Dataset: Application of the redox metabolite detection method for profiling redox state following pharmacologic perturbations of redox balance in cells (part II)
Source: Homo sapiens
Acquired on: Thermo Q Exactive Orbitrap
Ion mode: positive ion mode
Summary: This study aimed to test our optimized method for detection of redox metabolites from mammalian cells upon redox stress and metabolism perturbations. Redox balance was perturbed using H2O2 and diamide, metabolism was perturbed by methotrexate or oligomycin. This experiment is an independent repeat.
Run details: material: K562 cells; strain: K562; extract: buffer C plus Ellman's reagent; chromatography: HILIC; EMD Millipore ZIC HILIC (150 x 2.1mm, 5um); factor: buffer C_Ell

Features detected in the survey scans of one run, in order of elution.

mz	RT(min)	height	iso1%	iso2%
74.113	0.14	2.1e5	-	-
207.017	0.27	5.2e4	-	-
663.452	0.32	5.0e4	-	-
74.105	0.37	5.4e4	-	-
300.264	0.44	5.2e4	-	-
180.102	0.47	5.5e4	-	-
74.104	0.52	5.8e4	-	-
74.079	0.64	1.8e5	-	-
296.051	0.79	1.1e5	-	-
144.982	0.84	4.2e5	-	-
74.104	0.87	8.0e4	-	-
74.104	0.99	8.3e4	-	-
113.107	1.03	9.0e5	-	-
146.980	1.03	1.9e5	-	-
74.113	1.10	1.5e5	-	-
169.170	1.10	5.7e4	-	-
228.123	1.17	5.1e4	-	-
272.258	1.17	5.1e4	-	-
74.094	1.25	2.9e5	-	-
200.863	1.25	6.4e4	-	-
212.164	1.25	6.1e4	-	-
128.107	1.25	5.4e4	-	-
162.907	1.28	1.4e5	-	-
261.120	1.28	5.9e4	-	-
247.884	1.28	5.9e4	-	-
184.889	1.32	2.6e5	-	-
373.994	1.32	5.4e4	-	-
224.881	1.35	1.5e5	-	-
290.853	1.35	7.3e4	-	-
250.188	1.35	5.9e4	-	-
336.325	1.35	5.2e4	-	-
738.621	1.35	5.0e4	-	-
236.221	1.39	5.0e4	-	-
383.217	1.43	5.3e4	-	-
296.051	1.46	5.8e4	-	-
146.165	1.50	1.1e6	-	-
74.098	1.50	3.1e5	-	-
290.884	1.50	5.5e4	-	-
426.209	1.50	5.1e4	-	-
502.373	1.50	5.1e4	-	-
603.533	1.61	7.0e5	-	-
762.527	1.61	7.0e5	-	-
627.532	1.61	6.8e5	-	-
903.395	1.64	1.1e6	-	-
880.584	1.64	1.1e6	57	-
740.520	1.64	9.9e5	42	-
882.598	1.64	7.9e5	-	-
738.503	1.64	4.9e5	-	-
92.620	1.64	2.8e5	-	-
820.618	1.68	1.1e6	64	-
862.629	1.68	1.1e6	45	-
791.574	1.68	1.0e6	-	-
854.566	1.68	1.0e6	68	-
84.732	1.68	9.6e5	-	-
690.505	1.68	9.4e5	-	-
798.596	1.68	9.4e5	44	-
858.594	1.68	8.7e5	-	-
774.560	1.68	8.2e5	-	-
89.842	1.68	8.1e5	-	-
840.643	1.68	8.0e5	-	-
752.554	1.68	7.7e5	38	-
86.951	1.68	7.2e5	-	-
761.513	1.68	7.2e5	-	-
89.618	1.68	7.0e5	-	-
87.175	1.68	6.5e5	-	-
796.581	1.68	6.5e5	-	-
742.535	1.68	5.9e5	-	-
761.643	1.68	5.8e5	-	-
78.615	1.68	5.7e5	-	-
86.950	1.68	5.6e5	-	-
89.840	1.68	5.5e5	-	-
81.618	1.68	5.4e5	-	-
89.617	1.68	4.9e5	-	-
752.519	1.68	4.7e5	-	-
89.954	1.68	4.6e5	-	-
87.174	1.68	4.4e5	-	-
81.616	1.68	4.3e5	-	-
92.733	1.68	4.2e5	-	-
728.556	1.68	4.0e5	-	-
87.621	1.68	3.8e5	-	-
749.615	1.68	3.8e5	-	-
89.729	1.68	3.5e5	-	-
87.062	1.68	3.5e5	-	-
86.726	1.68	3.5e5	-	-
92.508	1.68	3.4e5	-	-
82.950	1.68	3.3e5	-	-
82.951	1.68	3.2e5	-	-
82.730	1.68	3.1e5	-	-
92.731	1.68	3.1e5	-	-
85.842	1.68	2.4e5	-	-
692.520	1.72	1.1e6	-	-
764.555	1.72	8.6e5	40	-
84.730	1.72	7.5e5	-	-
125.000	1.72	7.1e5	-	-
750.564	1.72	6.8e5	-	-
87.623	1.72	5.4e5	-	-
190.145	1.72	4.2e5	-	-
78.279	1.72	3.7e5	-	-
81.169	1.72	3.7e5	-	-
78.614	1.72	3.6e5	-	-
